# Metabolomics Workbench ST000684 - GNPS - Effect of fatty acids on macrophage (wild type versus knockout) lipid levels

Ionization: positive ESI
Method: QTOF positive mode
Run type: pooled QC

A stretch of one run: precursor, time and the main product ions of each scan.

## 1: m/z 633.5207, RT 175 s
59.0612 159
88.1103 36
102.1291 34
103.0862 44
435.1646 48
436.1662 72
491.2045 43
546.2881 48
616.1757 108
633.5181 999

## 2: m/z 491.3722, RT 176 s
306.1215 196
362.1854 407
379.1664 123
418.2440 196
418.2629 93
435.2383 141
456.3527 212
474.3170 956
482.8595 445
491.3697 999

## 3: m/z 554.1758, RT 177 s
207.0265 52
223.0592 216
266.9984 233
281.0541 227
355.0723 631
371.0995 999
420.1881 202
519.4651 48
537.4315 128
537.4525 143

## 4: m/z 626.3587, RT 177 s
88.1124 173
279.2365 12
323.2802 13
346.2645 41
433.3881 45
439.3379 20
573.4676 38
591.4930 35
609.4727 35
626.3632 999

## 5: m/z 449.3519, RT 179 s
59.0625 999
88.1141 119
389.3727 95
395.3149 72
414.2786 98
431.3476 238
432.3429 100

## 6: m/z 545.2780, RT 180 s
165.0292 38
183.0415 114
229.0026 263
379.1091 90
435.1685 999
545.2794 414

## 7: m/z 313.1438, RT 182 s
65.0401 23
91.0545 796
121.0251 26
149.0220 999
205.0854 362
239.0646 56
253.2550 39
281.2399 35
296.1918 32
313.1460 485

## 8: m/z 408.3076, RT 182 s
149.0223 608
195.1226 169
221.1743 590
250.1768 757
266.1713 270
362.3041 195
391.2786 242
391.3367 140
406.2872 127
408.3069 999

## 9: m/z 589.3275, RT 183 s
59.0626 169
88.1133 6
589.3283 999

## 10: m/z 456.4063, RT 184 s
393.3608 79
403.3543 184
415.2773 94
421.3606 206
439.1890 65
439.2185 92
439.3014 65
439.3625 60
439.3806 55
456.4076 999

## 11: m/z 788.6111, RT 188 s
184.0726 277
309.2037 319
310.2122 226
384.2497 141
443.2661 999
444.2711 991
636.4828 186
668.5323 155
728.5438 693
771.5839 482

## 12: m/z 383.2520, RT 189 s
301.1417 100
323.2263 999
324.2325 31
383.2531 427

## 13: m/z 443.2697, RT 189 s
309.2102 320
323.2267 999
383.2508 243
443.2689 353

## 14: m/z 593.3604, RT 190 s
280.2364 31
307.1091 44
363.1711 138
419.2349 97
475.2982 94
540.4622 44
558.4597 131
576.3590 32
576.4752 189
593.3633 999

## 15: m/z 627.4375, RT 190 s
59.0624 55
219.1725 31
301.1431 17
349.2843 27
433.3709 46
434.3717 184
567.4121 30
592.4738 19
610.4108 239
627.4412 999

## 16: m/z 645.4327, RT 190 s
301.0824 53
301.1395 999
367.2853 105
454.3550 22
470.3403 21
482.3998 22
585.3932 24
610.4465 30

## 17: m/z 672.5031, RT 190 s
227.1253 101
381.2250 136
399.2418 200
467.3756 169
483.3698 169
612.5012 32
637.4661 344
655.4578 36
655.4924 53
672.5095 999

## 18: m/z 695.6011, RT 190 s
350.3049 21
351.3091 999
580.5417 60
635.4415 25
695.6036 331

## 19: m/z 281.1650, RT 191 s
121.0271 53
122.0313 35
123.0336 24
149.0222 550
150.0258 706
151.0278 999
205.0802 21
206.0912 93
207.0892 135
281.1657 237

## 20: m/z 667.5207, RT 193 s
301.1407 7
309.2100 193
323.2253 278
382.2561 7
383.2481 37
415.2734 12
607.4041 13
607.4960 347
649.5024 12
667.5192 999

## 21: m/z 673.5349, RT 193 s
329.2427 999
367.2813 167
389.2640 63
613.4181 25
613.5051 119
638.4698 22
673.5320 897

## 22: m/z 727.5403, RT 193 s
309.2097 109
323.2267 189
383.2469 59
443.2676 152
607.4949 283
667.5190 999
727.5441 113

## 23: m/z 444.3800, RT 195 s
59.0623 434
285.2515 11
310.2142 12
323.2273 77
324.2286 213
363.2877 13
384.2535 41
395.3114 11
395.3498 11
444.3789 999

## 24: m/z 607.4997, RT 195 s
165.0902 44
301.1404 999
323.2238 461
329.2433 685
393.2950 38
431.3827 93
477.3206 32
549.3497 54
589.4277 51
607.4942 722

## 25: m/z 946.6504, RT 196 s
367.2868 44
602.3579 999
946.6520 254

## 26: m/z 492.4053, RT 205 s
60.0826 27
101.1086 41
102.1273 999
251.0449 40
307.1091 87
363.1735 270
391.2825 32
419.2334 143
475.3036 382
492.4018 758

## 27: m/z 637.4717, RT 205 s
133.0856 45
177.1111 33
337.0229 30
353.1867 56
393.0889 28
525.1833 34
581.2576 158
628.9530 127
629.4583 72
637.4688 999

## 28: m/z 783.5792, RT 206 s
393.2975 999
413.2671 513
783.5798 573

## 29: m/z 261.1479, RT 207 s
98.9756 999
99.9770 469
140.0013 157
141.0025 367
158.9935 211
158.9988 325
159.0320 130
159.9981 130
160.0348 168
244.1927 161

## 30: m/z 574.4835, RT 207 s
149.0220 507
205.0847 345
277.2144 98
279.1584 999
279.2386 50
427.3208 50
460.3428 51
539.4386 76
539.4601 45
557.4605 278

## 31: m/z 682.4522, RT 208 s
59.0631 224
119.0818 149
404.3478 252
531.2574 289
531.2874 161
622.3422 125
622.3796 167
637.3150 120
665.3261 999
665.4871 194

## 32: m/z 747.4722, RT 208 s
276.0988 153
382.1410 87
438.2052 107
506.1898 379
562.2523 336
600.3068 97
618.3157 999
674.3806 350
729.5297 112
730.4412 167

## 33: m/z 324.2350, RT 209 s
69.0723 26
83.0870 12
112.0753 156
123.1162 37
146.0619 116
149.0223 66
186.0920 13
205.0863 31
279.1611 54
324.2328 999

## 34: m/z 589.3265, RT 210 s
59.0618 102
281.2392 9
311.2462 8
426.3326 5
442.3352 6
531.2620 7
554.4272 7
571.4724 25
572.5090 11
589.3277 999

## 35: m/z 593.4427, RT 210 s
89.0591 25
133.0852 41
177.1104 27
341.3372 18
558.4626 37
575.4678 23
576.4628 32
584.9306 138
585.4318 62
593.4384 999

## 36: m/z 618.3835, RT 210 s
88.1117 133
327.1827 16
340.3401 34
441.3169 42
453.3560 17
506.1933 24
531.2913 16
583.4030 33
609.9062 17
618.3808 999

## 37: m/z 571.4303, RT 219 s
133.0846 43
413.2672 170
433.3340 33
451.3413 44
518.4668 51
554.4860 58
562.9156 135
563.4175 70
569.5980 31
571.4297 999

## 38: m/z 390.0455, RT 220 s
111.0422 95
129.0549 134
130.0539 184
149.0217 141
245.2300 94
260.2008 110
349.0634 149
355.2539 134
355.2875 341
373.3225 999

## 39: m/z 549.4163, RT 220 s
133.0852 46
177.1095 53
317.1053 90
489.2570 208
531.4297 39
532.2819 80
532.4453 96
540.8986 268
541.4028 84
549.4177 999

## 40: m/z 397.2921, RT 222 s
88.1133 71
155.0325 159
173.0399 162
285.1657 191
337.1001 76
337.2451 125
338.2354 34
361.3430 35
365.3032 44
397.2928 999

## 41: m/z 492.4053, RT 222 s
102.1274 999
149.0216 48
251.0472 46
363.1554 49
363.1772 127
419.2216 60
419.2393 72
475.3013 214
475.3587 61
492.4038 699

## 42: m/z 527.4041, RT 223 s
89.0576 39
133.0851 89
177.1135 37
309.1958 47
341.3418 37
384.2344 87
392.7459 36
518.8887 403
519.3841 48
527.4032 999

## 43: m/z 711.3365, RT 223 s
59.0617 51
266.9698 27
301.1415 28
321.2366 34
433.3759 21
623.2588 16
651.4347 34
667.2764 30
694.4417 26
711.3348 999

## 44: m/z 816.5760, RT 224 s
184.0722 112
665.2776 6
716.4789 7
780.5377 7
798.5690 128
799.6076 7
816.5693 999

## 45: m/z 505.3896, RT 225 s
89.0590 65
133.0842 81
177.1109 60
221.1362 44
341.3391 30
362.2225 46
496.8768 375
497.3802 128
503.3044 37
505.3891 999

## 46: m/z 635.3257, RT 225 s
59.0615 41
219.1747 38
279.1179 27
361.0953 38
467.1371 63
523.2045 119
573.1894 28
579.2609 170
618.4230 32
635.3297 999

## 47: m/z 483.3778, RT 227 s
89.0603 61
133.0851 82
177.1095 64
221.1356 34
340.2109 84
459.2733 44
466.3475 57
474.8625 496
475.3646 102
483.3737 999

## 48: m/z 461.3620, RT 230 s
71.0621 120
89.0593 42
133.0841 54
318.1964 65
419.3543 46
443.3890 48
444.3443 70
452.8539 300
453.3448 62
461.3627 999

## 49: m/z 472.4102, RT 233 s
391.3216 92
391.3935 98
409.4059 257
413.2665 626
414.2718 256
423.3464 158
437.3598 102
437.3959 320
455.3781 279
472.4093 999

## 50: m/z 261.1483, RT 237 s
98.9748 999
99.9773 465
140.0024 215
141.0022 234
158.9942 516
159.0316 153
160.0327 287
201.0527 172
201.0683 193
226.1783 137

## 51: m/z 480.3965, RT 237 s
88.1123 629
89.1159 272
167.9918 101
439.3053 52
445.3497 51
445.3723 83
462.2389 60
463.3791 77
463.4040 92
480.3936 999

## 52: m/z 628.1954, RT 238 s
223.0629 252
266.9983 216
281.0512 214
341.0198 186
355.0705 915
371.0997 999
429.0859 155
445.1200 272
453.3619 112
628.1971 823

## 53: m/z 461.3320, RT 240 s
71.0623 999
213.1652 122
294.2585 108
355.3251 118
355.3431 98
383.3223 120
383.3425 389
401.2354 126
417.3363 256
443.3839 264

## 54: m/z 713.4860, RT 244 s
163.1087 260
219.1747 999
435.3469 208
472.2069 556
528.2668 898
593.3923 190
678.5284 232
696.4553 200
696.5114 281
696.5592 172

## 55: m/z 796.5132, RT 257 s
184.0712 247
613.4789 839
737.4691 999
738.5044 330
778.5406 980

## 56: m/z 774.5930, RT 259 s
184.0727 217
756.5561 999

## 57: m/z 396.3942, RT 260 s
59.0623 999
118.0873 41
319.3000 38
351.3539 24
378.2945 40
378.3398 42
379.3097 72
379.3334 57
379.3618 35
396.3977 760

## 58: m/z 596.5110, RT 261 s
281.2397 44
515.4820 98
525.4774 124
533.4760 65
543.4773 500
561.4409 48
561.4877 757
579.3867 99
579.4960 970
596.5128 999

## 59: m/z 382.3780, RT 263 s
59.0626 449
102.1273 197
103.0883 50
103.1303 89
104.0688 71
265.1682 65
301.1372 116
324.3186 48
365.3386 167
382.3778 999

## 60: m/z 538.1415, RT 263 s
207.0303 508
223.0629 999
281.0509 939
299.0649 280
480.2490 133
503.4444 121
521.1015 127
521.1197 411
521.4140 98
538.1344 102

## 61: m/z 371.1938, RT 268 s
59.0613 999
71.0869 145
100.0380 131
111.0436 177
129.0549 723
147.0618 215
259.1831 135
268.9781 199
312.3167 148
354.3403 509

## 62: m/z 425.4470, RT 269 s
59.0638 28
88.0818 45
88.1119 999
149.0224 21
172.9827 28
240.1524 24
327.2956 63
393.3691 21
407.3693 28
408.3289 32

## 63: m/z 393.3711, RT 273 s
109.1011 143
149.0231 999
150.0264 858
151.0278 586
167.0324 102
168.0364 129
169.0367 88
280.1615 109
281.1664 73
393.3703 361

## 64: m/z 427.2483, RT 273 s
88.1125 29
164.9834 116
179.0000 148
194.9939 24
247.0619 106
261.0810 44
383.1815 26
409.3496 27
410.4104 80
427.2533 999

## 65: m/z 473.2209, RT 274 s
147.0199 119
147.1166 34
165.0306 49
210.9909 36
229.0021 47
305.0335 58
361.0971 130
361.1945 29
417.1596 999
473.2231 472

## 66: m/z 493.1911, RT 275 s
102.1277 71
103.1297 24
159.0801 56
223.0517 212
241.0616 44
287.0222 37
335.1836 35
364.1735 41
377.0941 25
493.1896 999

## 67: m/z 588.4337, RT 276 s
88.1101 156
104.1061 127
250.1710 237
425.3120 412
441.3144 595
474.3669 109
507.4195 113
529.3628 999
553.3724 451
553.4424 196

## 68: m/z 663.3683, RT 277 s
59.0612 33
184.0720 916
185.0755 296
186.0762 136
603.4766 42
605.3237 57
621.3156 35
622.3207 49
645.5265 46
663.3741 999

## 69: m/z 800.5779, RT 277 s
184.0724 206
782.5676 999
800.5786 760

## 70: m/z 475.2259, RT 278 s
147.0219 83
210.9894 49
229.0015 52
295.1914 42
362.0934 50
363.1077 85
417.1598 119
418.1613 346
419.1668 999
475.2265 927

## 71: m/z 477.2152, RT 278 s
215.1432 87
223.0512 130
243.1769 37
271.2058 151
279.1158 220
305.0337 118
335.1782 481
361.0958 369
417.1599 999
477.2167 62

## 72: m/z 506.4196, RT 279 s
88.1133 974
292.1841 187
377.1103 319
377.1920 706
404.3589 220
433.1604 256
433.2511 228
446.3711 405
489.2305 666
489.3139 999

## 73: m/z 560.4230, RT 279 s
88.1114 81
165.0870 59
187.1042 63
197.1354 65
397.3003 46
525.3955 93
525.4286 185
525.8998 132
542.4545 202
560.4199 999

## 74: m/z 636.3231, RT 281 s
219.1731 208
219.1863 123
509.1730 125
509.2090 125
565.2690 131
600.4250 102
601.4578 237
619.2839 138
619.3286 69
621.3030 999

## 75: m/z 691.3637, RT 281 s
69.0474 19
71.0630 155
184.0727 276
301.1435 8
413.2607 30
576.5166 9
623.3154 16
673.5358 12
689.3274 20
691.3580 999

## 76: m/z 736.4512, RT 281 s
115.0833 24
116.1080 14
116.1423 429
184.0836 20
565.2547 20
621.3124 115
622.3257 55
623.3340 40
683.4382 22
736.4434 999

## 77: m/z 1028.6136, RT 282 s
391.2867 23
509.1878 44
565.2447 63
621.3094 999
638.3351 367
1028.6068 143

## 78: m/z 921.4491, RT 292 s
301.1410 587
643.2934 999
921.4459 821

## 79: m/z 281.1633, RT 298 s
121.0286 39
122.0285 30
123.0335 28
149.0229 556
150.0258 827
151.0280 999
205.0875 59
206.0867 100
207.0903 145
281.1654 276

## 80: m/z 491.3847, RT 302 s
59.0617 469
88.1157 68
101.0735 26
101.1051 139
306.1281 45
362.1843 187
418.2435 35
474.3003 455
474.3421 56
491.3813 999

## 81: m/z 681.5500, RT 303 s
468.4753 27
474.4639 12
492.4784 14
498.4828 156
509.1797 11
509.2003 10
565.2501 20
621.3113 94
622.4800 307
681.5550 999

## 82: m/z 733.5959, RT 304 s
184.0727 240
282.2814 34
455.3150 32
675.5479 999
733.5930 269

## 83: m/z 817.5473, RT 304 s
163.1108 69
219.1749 218
470.2282 91
526.2899 91
576.2816 55
632.3317 141
688.3960 462
744.4616 212
800.5257 174
817.5510 999

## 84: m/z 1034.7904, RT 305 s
413.2713 194
514.4510 126
514.4727 104
643.2864 319
644.2845 304
644.3201 164
697.5308 999
698.5336 237
895.2375 217
1034.7875 538

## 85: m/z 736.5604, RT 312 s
184.0731 152
540.4837 43
550.4918 34
595.4930 39
618.1806 79
664.4638 29
678.5020 605
701.5361 42
723.5618 53
736.5544 999

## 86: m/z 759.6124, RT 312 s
184.0729 235
701.5606 999
759.6134 180

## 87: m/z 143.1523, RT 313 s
59.0630 152
60.0450 6
84.0825 60
101.1097 131
102.0907 17
143.1547 999

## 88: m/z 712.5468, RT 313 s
184.0735 353
523.4732 60
540.4833 224
541.4800 57
664.4667 306
665.4811 46
701.5619 999
702.5405 50
702.5707 214
712.5364 806

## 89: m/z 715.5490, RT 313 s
476.2836 69
524.5012 210
540.4726 231
648.5049 238
664.4752 154
698.4587 180
698.4891 73
707.5709 999
708.5811 175
715.5589 679

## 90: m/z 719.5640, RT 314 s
124.9996 17
184.0731 357
219.1746 76
329.1632 16
441.2965 22
497.2802 44
617.1816 28
702.4210 15
702.4514 76
719.5704 999

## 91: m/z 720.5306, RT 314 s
184.0720 61
313.1443 23
500.4850 55
518.4974 57
680.4079 14
680.4230 15
690.9982 32
691.4954 26
703.4554 21
720.5325 999

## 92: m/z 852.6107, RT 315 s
184.0723 170
575.5057 209
669.5359 18
701.5572 16
723.5056 22
834.6011 781
835.5455 44
852.6052 999

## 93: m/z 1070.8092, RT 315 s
720.5474 24
723.5189 48
723.5420 23
723.5731 60
724.5348 24
724.5645 36
863.4915 44
1039.9861 10
1052.8019 10
1070.8097 999

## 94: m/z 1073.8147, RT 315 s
540.4760 118
664.4598 92
664.4954 59
723.5401 999
724.5488 237
1073.8070 260

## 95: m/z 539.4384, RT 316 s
59.0641 66
149.0928 135
189.0894 52
191.1051 215
206.1148 84
208.1294 68
235.0943 54
252.1201 186
261.1109 78
522.4145 999

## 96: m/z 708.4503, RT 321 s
88.1128 862
184.0719 128
506.4985 208
523.4586 144
525.4919 85
567.4639 141
593.5185 90
621.3489 999
649.5137 85
678.9874 96

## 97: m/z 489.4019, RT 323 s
59.0628 133
333.1600 9
429.3604 34
429.3844 18
431.3319 10
431.3509 16
431.3633 31
454.3938 21
480.8037 11
489.4049 999

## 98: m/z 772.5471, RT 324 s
124.9968 5
184.0724 111
529.4716 6
653.4783 12
711.5385 10
712.5435 108
749.5653 10
754.5638 9
770.0931 6
772.5490 999

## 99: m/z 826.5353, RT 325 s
146.9852 7
184.0733 67
621.4924 8
643.4706 113
766.5474 9
767.4550 94
768.5303 8
768.5613 8
808.5868 296
826.5423 999

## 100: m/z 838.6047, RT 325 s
184.0721 131
753.5156 29
780.5569 999
838.6118 314
